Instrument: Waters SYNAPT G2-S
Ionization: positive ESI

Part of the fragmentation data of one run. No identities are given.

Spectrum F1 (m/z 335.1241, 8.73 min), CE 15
mass/charge;Relative intensity
125.073;4
127.891;5
176.191;4
207.236;5
261.729;5
278.119;4
289.726;4
293.979;4
331.860;4
335.125;100

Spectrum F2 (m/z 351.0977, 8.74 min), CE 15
mass/charge;Relative intensity
149.911;70
162.128;40
174.999;52
186.220;40
246.126;70
277.141;46
293.175;40
297.260;48
312.872;100
332.794;44

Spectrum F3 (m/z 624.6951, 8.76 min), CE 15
mass/charge;Relative intensity
173.042;24
184.890;29
188.081;33
426.961;36
455.237;25
458.175;24
580.671;26
582.938;24
585.999;34
624.692;100

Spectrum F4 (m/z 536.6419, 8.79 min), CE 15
mass/charge;Relative intensity
128.063;3
231.885;3
264.734;4
270.781;4
272.745;3
333.193;4
355.405;3
494.366;3
527.425;3
536.645;100

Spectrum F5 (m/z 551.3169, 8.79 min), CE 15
mass/charge;Relative intensity
170.196;6
184.886;5
344.859;3
361.682;5
434.505;5
447.759;5
488.792;41
517.793;4
519.171;4
551.317;100

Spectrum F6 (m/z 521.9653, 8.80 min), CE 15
mass/charge;Relative intensity
130.064;10
213.113;6
361.172;7
385.179;6
401.218;6
439.172;10
467.767;8
499.436;8
515.062;12
521.967;100

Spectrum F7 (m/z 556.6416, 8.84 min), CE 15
mass/charge;Relative intensity
131.071;46
158.965;57
232.813;55
277.218;59
281.131;55
385.165;50
437.233;88
499.354;62
536.969;100
537.849;59

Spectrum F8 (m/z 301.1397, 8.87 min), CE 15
mass/charge;Relative intensity
123.159;81
161.096;82
180.175;77
212.122;68
214.140;79
244.833;82
246.240;89
265.738;100
270.840;68
284.717;70

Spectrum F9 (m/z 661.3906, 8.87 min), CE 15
mass/charge;Relative intensity
126.045;2
131.895;3
385.179;3
394.818;2
442.240;3
493.258;3
530.924;6
540.644;4
598.341;2
661.389;100

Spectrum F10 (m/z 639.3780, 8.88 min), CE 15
mass/charge;Relative intensity
133.086;2
197.932;5
331.168;2
341.197;3
359.210;2
419.228;2
596.827;4
597.321;2
617.806;2
639.379;100

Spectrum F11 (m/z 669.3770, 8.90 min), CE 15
mass/charge;Relative intensity
156.044;23
401.939;17
404.393;21
500.676;30
501.165;19
533.982;20
628.429;17
636.881;23
639.386;31
669.385;100

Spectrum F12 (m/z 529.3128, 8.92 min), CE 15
mass/charge;Relative intensity
272.150;2
322.796;15
374.745;3
419.221;5
430.361;3
472.483;2
486.261;2
508.162;3
508.287;3
529.312;100

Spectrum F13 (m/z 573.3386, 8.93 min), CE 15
mass/charge;Relative intensity
147.083;8
331.661;70
371.250;14
442.125;14
474.536;10
525.842;8
543.796;10
551.300;10
573.335;100
573.347;49

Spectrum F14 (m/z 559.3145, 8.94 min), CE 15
mass/charge;Relative intensity
153.076;25
457.101;32
471.539;26
495.676;24
526.829;24
529.311;31
531.773;23
546.797;25
552.135;23
559.314;100

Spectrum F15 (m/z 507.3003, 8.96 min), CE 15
mass/charge;Relative intensity
147.083;3
173.045;3
200.861;2
203.063;4
353.290;3
389.290;3
400.330;4
436.305;2
471.347;2
507.299;100

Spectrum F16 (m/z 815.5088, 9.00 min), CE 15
mass/charge;Relative intensity
126.067;1
243.119;1
287.146;1
386.332;1
394.990;1
686.257;1
729.398;1
729.409;1
773.817;1
815.509;100

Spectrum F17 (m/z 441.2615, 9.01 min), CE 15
mass/charge;Relative intensity
218.104;12
223.099;6
301.089;8
321.230;12
342.118;9
345.417;7
353.090;8
384.331;8
426.703;7
441.262;100

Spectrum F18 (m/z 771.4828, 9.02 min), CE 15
mass/charge;Relative intensity
243.120;1
685.369;1
685.383;1
771.482;100

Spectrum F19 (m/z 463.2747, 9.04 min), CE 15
mass/charge;Relative intensity
112.054;31
197.062;41
258.123;42
292.297;28
297.295;29
335.086;36
336.288;32
431.227;41
432.203;36
463.273;100

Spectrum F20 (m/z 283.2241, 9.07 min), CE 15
mass/charge;Relative intensity
115.120;28
115.962;36
134.097;100
135.092;24
135.101;33
169.055;39
174.864;26
185.093;27
260.986;36
283.226;27

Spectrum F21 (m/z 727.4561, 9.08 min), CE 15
mass/charge;Relative intensity
226.124;2
371.787;12
484.544;3
508.808;3
567.130;4
640.351;3
644.850;2
682.418;2
696.367;3
727.457;100

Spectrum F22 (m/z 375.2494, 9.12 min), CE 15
mass/charge;Relative intensity
139.975;7
184.889;5
189.943;5
196.985;5
220.132;4
257.201;5
267.902;5
330.824;5
350.376;7
375.248;100

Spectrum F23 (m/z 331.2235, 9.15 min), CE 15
mass/charge;Relative intensity
152.034;52
157.100;100
171.135;46
184.891;35
197.116;57
229.885;52
275.138;37
279.133;56
288.298;69
331.227;46

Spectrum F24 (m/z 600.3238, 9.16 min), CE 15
mass/charge;Relative intensity
135.005;67
135.041;93
152.988;44
268.304;69
336.794;49
473.280;65
529.322;49
533.338;100
579.956;55
600.320;50

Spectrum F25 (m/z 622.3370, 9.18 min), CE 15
mass/charge;Relative intensity
198.114;52
210.185;48
217.195;50
288.899;59
455.786;46
495.010;87
511.221;54
549.927;79
594.322;48
596.612;100

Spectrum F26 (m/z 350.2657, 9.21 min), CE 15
mass/charge;Relative intensity
169.049;39
180.028;36
197.794;35
205.102;37
268.162;33
287.124;75
304.261;100
309.205;52
316.194;48
334.179;48

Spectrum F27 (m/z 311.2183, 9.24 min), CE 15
mass/charge;Relative intensity
123.091;59
126.972;41
145.954;57
153.086;50
170.059;66
191.072;55
199.100;45
200.235;100
208.090;57
252.128;71

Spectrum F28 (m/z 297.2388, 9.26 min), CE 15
mass/charge;Relative intensity
117.891;29
120.945;28
161.842;18
163.095;27
174.107;31
185.094;16
198.855;16
206.852;20
224.961;16
297.240;100

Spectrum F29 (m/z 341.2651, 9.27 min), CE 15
mass/charge;Relative intensity
144.090;3
173.054;5
181.100;3
229.103;3
246.996;3
259.315;3
278.135;3
299.938;3
326.838;5
341.265;100

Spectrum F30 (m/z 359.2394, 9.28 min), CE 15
mass/charge;Relative intensity
119.083;8
119.090;5
184.892;7
204.140;4
259.111;3
295.339;3
321.202;3
329.966;9
342.247;3
359.238;100

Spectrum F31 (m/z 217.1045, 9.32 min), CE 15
mass/charge;Relative intensity
109.014;70
118.067;100
127.056;58
137.094;60
142.064;62
149.072;52
159.117;60
163.094;48
175.101;82
187.073;60

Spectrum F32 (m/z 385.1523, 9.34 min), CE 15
mass/charge;Relative intensity
121.033;53
165.149;48
167.074;53
184.886;82
203.997;67
233.081;100
273.024;66
324.244;56
325.018;56
349.891;65

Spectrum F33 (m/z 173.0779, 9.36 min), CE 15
mass/charge;Relative intensity
130.064;76
144.079;100
145.090;58
145.882;54
146.071;58
156.077;65

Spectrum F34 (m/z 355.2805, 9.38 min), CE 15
mass/charge;Relative intensity
140.174;4
152.811;5
184.885;5
184.890;4
190.100;4
218.075;4
241.076;6
255.790;4
256.166;4
355.281;100

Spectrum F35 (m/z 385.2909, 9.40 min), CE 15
mass/charge;Relative intensity
114.983;2
131.895;2
178.907;2
184.944;2
223.984;2
255.796;2
269.001;2
343.120;2
343.134;3
385.290;100

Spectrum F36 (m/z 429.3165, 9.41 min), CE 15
mass/charge;Relative intensity
134.094;5
146.821;5
158.964;7
250.007;5
311.294;8
326.968;5
369.167;5
370.993;9
371.824;9
429.318;100

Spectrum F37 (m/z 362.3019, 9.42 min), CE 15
mass/charge;Relative intensity
151.074;75
184.892;100
217.063;52
224.037;57
236.066;64
237.162;61
284.130;48
285.141;77
305.166;59
343.250;59

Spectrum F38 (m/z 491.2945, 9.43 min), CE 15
mass/charge;Relative intensity
119.086;10
132.056;10
140.007;11
255.233;9
275.042;9
334.154;11
358.836;10
359.106;14
366.166;9
491.299;100

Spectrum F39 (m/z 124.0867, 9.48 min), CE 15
mass/charge;Relative intensity
100.029;100
100.086;83
101.129;49
110.877;83
113.916;77
116.144;43
117.931;46
118.919;57

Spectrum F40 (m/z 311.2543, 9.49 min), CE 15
mass/charge;Relative intensity
110.096;53
124.119;40
126.969;45
127.884;42
153.917;70
214.093;53
227.120;37
241.171;44
272.251;50
311.258;100

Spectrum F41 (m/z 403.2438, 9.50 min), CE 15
mass/charge;Relative intensity
207.039;40
248.124;42
283.264;68
287.239;50
295.086;69
351.151;100
363.237;38
373.252;39
403.239;72
403.247;50

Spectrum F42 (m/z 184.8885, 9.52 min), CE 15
mass/charge;Relative intensity
104.052;70
115.053;100
121.966;47
130.067;67
156.080;93
168.064;93

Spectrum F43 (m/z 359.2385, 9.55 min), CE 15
mass/charge;Relative intensity
165.013;6
179.012;6
184.890;9
242.292;8
268.299;15
283.917;10
318.201;12
334.412;8
354.857;6
359.240;100

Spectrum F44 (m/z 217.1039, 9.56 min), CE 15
mass/charge;Relative intensity
109.072;51
128.060;51
133.104;63
151.199;59
175.057;51
180.081;51
189.113;51
201.106;51
204.051;53
217.100;100

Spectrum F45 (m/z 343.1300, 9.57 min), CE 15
mass/charge;Relative intensity
106.063;58
120.056;56
135.082;47
170.100;51
228.120;67
273.170;73
281.213;56
286.112;100
326.303;49
343.128;51

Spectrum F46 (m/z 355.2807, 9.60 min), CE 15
mass/charge;Relative intensity
103.107;2
116.974;3
124.085;2
130.921;2
178.019;5
225.085;3
256.247;3
281.237;3
321.322;2
355.280;100

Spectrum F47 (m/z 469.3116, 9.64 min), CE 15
mass/charge;Relative intensity
106.063;28
184.889;27
200.863;41
232.810;15
248.211;20
274.800;12
343.135;14
368.405;13
428.176;14
469.315;100

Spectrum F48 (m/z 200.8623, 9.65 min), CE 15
mass/charge;Relative intensity
121.075;53
130.056;80
147.092;37
150.104;57
157.089;49
163.095;100
182.096;94
182.135;45
184.077;57
187.099;46

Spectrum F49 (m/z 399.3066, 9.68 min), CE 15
mass/charge;Relative intensity
158.195;2
174.819;2
179.941;2
193.930;2
219.225;2
224.223;2
283.259;3
283.265;4
374.304;2
399.306;100

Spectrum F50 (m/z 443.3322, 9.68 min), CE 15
mass/charge;Relative intensity
140.851;4
174.942;3
184.888;7
196.880;4
266.024;3
304.906;4
348.065;4
375.164;3
391.483;3
443.331;100

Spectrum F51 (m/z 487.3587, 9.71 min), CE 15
mass/charge;Relative intensity
158.966;21
200.859;23
216.837;44
300.883;25
346.126;21
391.212;21
393.296;21
434.704;58
455.264;23
487.362;100

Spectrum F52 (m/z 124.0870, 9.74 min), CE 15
mass/charge;Relative intensity
104.466;27
124.087;100

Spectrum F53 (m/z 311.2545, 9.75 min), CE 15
mass/charge;Relative intensity
146.112;74
163.018;57
183.188;40
184.893;47
199.097;42
206.073;40
218.163;62
232.983;66
250.131;100
272.174;83

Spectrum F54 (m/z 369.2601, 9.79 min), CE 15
mass/charge;Relative intensity
267.003;100
268.975;41
283.177;40
283.266;51
303.062;43
324.324;26
341.131;41
345.139;36
360.307;30
369.259;37

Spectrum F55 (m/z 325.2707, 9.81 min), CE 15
mass/charge;Relative intensity
116.003;13
161.968;18
167.813;15
186.222;17
204.857;15
206.937;14
243.287;16
257.961;13
305.911;13
325.271;100

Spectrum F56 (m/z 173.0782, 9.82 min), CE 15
mass/charge;Relative intensity
107.060;30
109.867;31
131.072;52
132.054;24
132.078;26
136.092;58
143.084;27
156.080;49
158.095;100
161.066;35

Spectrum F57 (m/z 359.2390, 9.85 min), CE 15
mass/charge;Relative intensity
133.108;5
147.116;4
157.919;5
179.070;3
219.901;12
268.303;4
286.245;4
301.098;5
333.142;5
359.237;100

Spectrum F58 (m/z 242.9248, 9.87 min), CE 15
mass/charge;Relative intensity
119.133;67
126.867;80
130.895;58
170.095;62
175.098;65
178.106;91
186.069;67
199.046;100
215.172;69
232.767;76

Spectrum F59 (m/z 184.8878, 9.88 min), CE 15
mass/charge;Relative intensity
104.097;53
129.030;49
129.069;62
143.022;53
148.042;56
156.080;100
159.090;74

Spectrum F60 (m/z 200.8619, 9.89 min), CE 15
mass/charge;Relative intensity
107.056;50
117.056;43
121.077;48
127.049;68
146.085;50
184.115;89
185.104;80
186.129;89
187.064;52
187.125;100

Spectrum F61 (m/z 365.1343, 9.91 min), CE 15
mass/charge;Relative intensity
109.103;28
137.107;30
184.890;48
214.061;26
252.085;30
260.238;30
305.246;44
309.147;44
328.162;35
365.134;100

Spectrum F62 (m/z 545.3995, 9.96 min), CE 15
mass/charge;Relative intensity
122.926;4
168.120;4
216.836;10
250.956;3
256.263;5
325.140;4
357.841;6
413.413;3
420.726;6
545.402;100

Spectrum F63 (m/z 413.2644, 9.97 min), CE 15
mass/charge;Relative intensity
151.104;85
156.941;91
168.986;63
184.883;80
231.112;74
290.104;66
293.311;71
346.781;71
360.412;60
384.382;100

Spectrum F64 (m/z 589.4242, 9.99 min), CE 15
mass/charge;Relative intensity
184.888;75
258.824;52
312.823;45
343.372;54
368.868;66
453.666;48
496.674;71
545.332;52
560.350;40
589.431;100

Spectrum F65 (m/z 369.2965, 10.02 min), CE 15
mass/charge;Relative intensity
163.148;11
184.890;9
250.961;10
272.219;11
310.312;11
341.855;11
343.106;8
347.165;14
360.057;10
369.298;100

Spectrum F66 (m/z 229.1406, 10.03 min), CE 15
mass/charge;Relative intensity
106.068;43
144.079;37
145.077;36
159.090;38
160.049;34
174.105;100
174.129;64
175.106;54
185.104;43
214.120;36

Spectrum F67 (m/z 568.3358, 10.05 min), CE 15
mass/charge;Relative intensity
158.963;75
158.968;68
159.969;100
184.044;61
185.983;68
242.188;86
346.786;89
392.455;61
432.233;75
435.282;59

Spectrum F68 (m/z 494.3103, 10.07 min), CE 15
mass/charge;Relative intensity
176.849;27
287.724;21
321.911;15
327.751;14
339.905;14
424.425;12
446.204;15
454.842;15
460.127;14
494.309;100

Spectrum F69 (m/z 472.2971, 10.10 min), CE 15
mass/charge;Relative intensity
193.043;72
200.864;93
245.038;51
275.209;84
294.168;77
315.153;58
323.116;100
429.278;60
435.235;98
442.023;79

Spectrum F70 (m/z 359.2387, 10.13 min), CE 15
mass/charge;Relative intensity
147.082;11
149.023;8
220.126;6
250.213;7
255.152;8
302.203;3
313.201;4
315.142;6
348.136;6
359.239;100

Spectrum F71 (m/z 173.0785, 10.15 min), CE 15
mass/charge;Relative intensity
102.140;64
103.916;45
104.056;45
120.920;44
134.071;62
142.958;50
148.148;100
155.878;50
158.860;79
169.218;41

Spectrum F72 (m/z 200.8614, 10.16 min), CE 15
mass/charge;Relative intensity
123.080;20
133.075;14
144.077;15
154.009;17
161.077;24
162.900;20
168.079;18
174.113;14
188.108;17
191.816;100

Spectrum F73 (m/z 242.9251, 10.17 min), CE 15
mass/charge;Relative intensity
124.085;100
125.082;85
154.066;71
175.107;63
182.057;93
196.114;63
203.082;66
205.147;73
216.124;98
229.104;73

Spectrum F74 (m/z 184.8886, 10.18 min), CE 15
mass/charge;Relative intensity
100.958;51
118.068;37
124.088;33
141.045;37
148.089;45
157.064;47
160.089;34
168.076;69
171.102;100
172.109;47

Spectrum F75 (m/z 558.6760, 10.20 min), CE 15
mass/charge;Relative intensity
106.041;7
166.833;11
366.794;8
382.268;10
383.175;8
408.157;11
457.398;8
475.283;10
535.424;14
558.679;100

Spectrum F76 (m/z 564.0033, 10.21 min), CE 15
mass/charge;Relative intensity
155.961;100
158.964;91
181.993;64
216.833;87
270.980;75
388.136;75
392.129;100
433.284;66
514.292;96
518.086;66

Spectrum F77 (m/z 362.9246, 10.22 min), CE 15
mass/charge;Relative intensity
161.018;41
161.084;100
184.889;49
235.111;87
238.109;59
243.099;54
323.185;59
327.074;62
333.180;46
345.050;62

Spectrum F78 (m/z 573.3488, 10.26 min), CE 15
mass/charge;Relative intensity
133.065;49
184.887;100
221.190;38
287.023;42
300.790;40
305.098;55
370.833;69
371.164;42
402.773;44
472.444;40

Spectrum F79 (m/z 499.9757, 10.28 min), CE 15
mass/charge;Relative intensity
145.070;47
158.961;46
217.950;43
225.230;54
315.324;43
323.770;41
394.205;51
479.414;44
499.969;69
499.980;100

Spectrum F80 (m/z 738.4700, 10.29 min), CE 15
mass/charge;Relative intensity
128.953;5
297.000;4
551.497;5
596.159;4
647.168;3
664.438;3
694.953;5
695.441;7
707.783;5
738.471;100

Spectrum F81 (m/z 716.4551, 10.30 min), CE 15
mass/charge;Relative intensity
114.893;1
240.269;1
253.948;1
569.805;2
630.073;2
647.690;1
667.624;1
680.926;1
682.446;2
716.456;100

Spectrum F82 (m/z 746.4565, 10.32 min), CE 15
mass/charge;Relative intensity
206.018;42
422.411;42
445.035;45
603.635;57
644.606;43
672.436;54
672.930;75
680.407;71
680.432;54
680.918;100

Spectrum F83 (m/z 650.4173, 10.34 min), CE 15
mass/charge;Relative intensity
331.188;1
396.312;1
464.060;1
543.937;1
561.748;1
569.244;1
588.538;1
616.509;1
639.672;1
650.417;100

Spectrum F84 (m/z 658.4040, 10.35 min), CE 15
mass/charge;Relative intensity
123.036;2
184.890;2
316.762;2
335.294;2
435.984;2
499.445;2
537.392;2
605.307;3
628.408;11
658.406;100

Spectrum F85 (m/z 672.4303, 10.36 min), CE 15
mass/charge;Relative intensity
112.896;21
232.809;11
452.747;10
468.139;9
469.076;10
616.253;9
629.414;15
630.419;9
633.402;10
672.429;100

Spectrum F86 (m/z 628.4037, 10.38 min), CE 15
mass/charge;Relative intensity
219.054;1
410.858;1
427.087;1
498.992;1
517.310;1
591.357;1
591.959;2
592.352;1
598.699;1
628.405;100

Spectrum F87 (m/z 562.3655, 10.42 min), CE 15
mass/charge;Relative intensity
214.168;1
253.888;1
256.025;1
394.211;1
425.429;1
530.634;1
537.453;1
540.843;1
549.246;1
562.365;100

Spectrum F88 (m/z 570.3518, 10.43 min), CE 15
mass/charge;Relative intensity
167.022;7
186.018;7
232.087;8
302.846;7
384.175;8
450.038;7
472.943;6
540.352;21
540.369;7
570.351;100

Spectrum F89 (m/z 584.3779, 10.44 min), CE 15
mass/charge;Relative intensity
128.955;27
160.900;31
226.106;28
313.136;23
332.986;29
378.220;24
446.709;44
470.986;41
577.427;42
584.383;100

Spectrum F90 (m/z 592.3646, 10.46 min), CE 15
mass/charge;Relative intensity
149.042;34
184.889;100
185.890;44
230.284;31
297.133;29
437.763;38
518.337;41
521.819;30
526.824;51
553.356;27

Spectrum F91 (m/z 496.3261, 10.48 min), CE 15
mass/charge;Relative intensity
158.964;2
166.108;3
235.035;2
298.791;2
322.359;3
376.343;4
417.694;2
439.332;3
442.748;2
496.327;100

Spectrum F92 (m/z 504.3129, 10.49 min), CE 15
mass/charge;Relative intensity
106.950;67
169.205;98
216.843;70
238.880;67
239.893;77
430.492;83
448.349;65
449.266;65
459.289;100
504.309;92

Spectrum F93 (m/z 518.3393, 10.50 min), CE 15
mass/charge;Relative intensity
248.941;55
287.050;77
320.272;67
321.218;67
364.837;36
409.386;44
440.009;53
470.252;38
483.476;44
518.333;100

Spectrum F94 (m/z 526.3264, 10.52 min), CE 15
mass/charge;Relative intensity
187.988;55
256.234;45
329.975;53
461.292;53
472.341;71
485.363;53
486.103;53
487.400;49
511.399;49
523.924;100

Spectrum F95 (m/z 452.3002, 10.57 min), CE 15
mass/charge;Relative intensity
122.924;100
195.074;43
238.878;48
240.914;51
301.140;73
309.083;54
316.190;76
317.154;76
343.130;43
414.263;54

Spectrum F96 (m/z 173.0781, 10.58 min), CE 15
mass/charge;Relative intensity
117.059;100
121.090;50
131.069;57
133.050;52
134.067;44
135.092;74
143.076;46
147.083;72
158.096;98
170.095;39

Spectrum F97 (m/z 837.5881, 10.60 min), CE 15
mass/charge;Relative intensity
139.915;69
226.950;94
237.038;69
272.941;100
517.914;77
560.775;69
702.424;62
748.191;58
831.491;50
837.596;58

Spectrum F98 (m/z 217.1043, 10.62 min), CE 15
mass/charge;Relative intensity
128.066;80
136.094;53
142.812;70
143.075;100
160.116;53
168.124;70
170.905;88
180.001;70
188.927;56
201.178;58

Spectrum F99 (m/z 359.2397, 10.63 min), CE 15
mass/charge;Relative intensity
176.999;8
184.889;8
210.991;7
221.278;7
235.293;9
272.173;8
279.143;9
292.806;7
342.687;10
359.240;100

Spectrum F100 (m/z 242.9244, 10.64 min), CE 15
mass/charge;Relative intensity
110.083;74
120.056;41
121.080;100
125.059;70
125.974;38
149.109;41
159.098;43
199.121;44
205.982;41
231.170;51

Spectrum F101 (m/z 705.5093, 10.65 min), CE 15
mass/charge;Relative intensity
197.146;67
232.810;93
385.325;62
387.783;58
470.759;71
497.805;60
577.914;62
652.514;56
692.657;60
705.513;100

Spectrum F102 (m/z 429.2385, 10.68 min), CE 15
mass/charge;Relative intensity
134.002;49
158.957;58
158.964;100
236.915;70
289.230;87
297.962;70
365.722;83
374.033;51
399.975;56
429.243;58

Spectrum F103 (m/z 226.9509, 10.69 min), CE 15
mass/charge;Relative intensity
102.956;58
103.053;60
141.111;58
160.097;64
162.056;94
170.121;100
171.060;58
210.101;85
213.112;100
214.046;94

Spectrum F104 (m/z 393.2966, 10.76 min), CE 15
mass/charge;Relative intensity
165.850;64
184.821;26
208.848;23
224.776;19
242.857;23
303.225;38
351.228;39
360.711;22
377.060;26
393.299;100

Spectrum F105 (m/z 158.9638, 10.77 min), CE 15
mass/charge;Relative intensity
115.056;40
131.060;100
135.052;62
147.080;81
154.066;40

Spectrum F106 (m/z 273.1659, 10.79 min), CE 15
mass/charge;Relative intensity
162.101;45
169.093;66
180.081;39
188.142;34
189.223;79
193.107;34
229.147;43
231.158;46
244.132;45
273.165;100

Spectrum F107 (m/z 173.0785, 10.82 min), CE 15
mass/charge;Relative intensity
115.054;45
117.059;50
119.921;73
132.079;59
143.073;59
144.077;56
149.083;61
161.119;41
171.093;45
173.079;100

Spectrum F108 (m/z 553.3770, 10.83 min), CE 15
mass/charge;Relative intensity
116.106;7
153.191;6
216.835;9
364.926;6
443.361;7
522.045;7
524.810;6
541.004;8
549.355;8
553.378;100

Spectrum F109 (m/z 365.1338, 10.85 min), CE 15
mass/charge;Relative intensity
157.095;60
166.050;64
166.831;45
172.112;55
201.113;61
237.115;55
263.125;88
327.155;100
337.189;42

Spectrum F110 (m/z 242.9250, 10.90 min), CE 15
mass/charge;Relative intensity
117.058;86
124.090;46
156.076;37
157.918;100
160.110;65
173.109;57
173.119;47
190.112;47
200.191;53
201.125;61

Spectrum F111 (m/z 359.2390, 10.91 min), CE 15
mass/charge;Relative intensity
165.010;4
275.752;9
287.167;5
297.355;4
314.711;5
317.136;9
318.753;7
335.166;6
349.972;9
359.237;100

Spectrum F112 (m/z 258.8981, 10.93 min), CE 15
mass/charge;Relative intensity
106.067;47
108.082;67
118.087;65
131.060;51
133.075;88
147.080;65
174.086;69
204.171;49
216.150;100
220.124;84

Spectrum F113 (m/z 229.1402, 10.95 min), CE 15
mass/charge;Relative intensity
101.863;34
147.945;35
155.863;47
158.096;100
177.786;33
179.978;58
187.102;34
187.998;33
202.063;51
204.228;34

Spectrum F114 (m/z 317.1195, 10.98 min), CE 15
mass/charge;Relative intensity
117.055;52
133.078;34
174.056;36
184.888;100
191.033;38
191.102;66
216.078;34
247.733;33
260.115;41
317.115;94

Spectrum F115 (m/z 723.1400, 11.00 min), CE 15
mass/charge;Relative intensity
184.887;30
270.232;37
333.697;30
359.429;44
380.221;51
445.488;35
520.258;33
685.423;36
711.679;35
723.138;100

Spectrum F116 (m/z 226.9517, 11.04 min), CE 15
mass/charge;Relative intensity
132.069;100
134.098;19
168.084;18
182.096;19
184.098;16
187.114;16
188.120;21
199.098;26
212.237;18
214.133;40

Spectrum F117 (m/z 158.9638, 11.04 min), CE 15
mass/charge;Relative intensity
118.051;44
122.075;88
129.068;17
133.079;27
142.065;100
143.072;41
147.080;22

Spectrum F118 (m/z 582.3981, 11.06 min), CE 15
mass/charge;Relative intensity
158.965;4
174.942;6
200.862;4
226.951;10
242.926;8
314.026;5
378.819;3
488.115;3
582.391;54
582.402;100
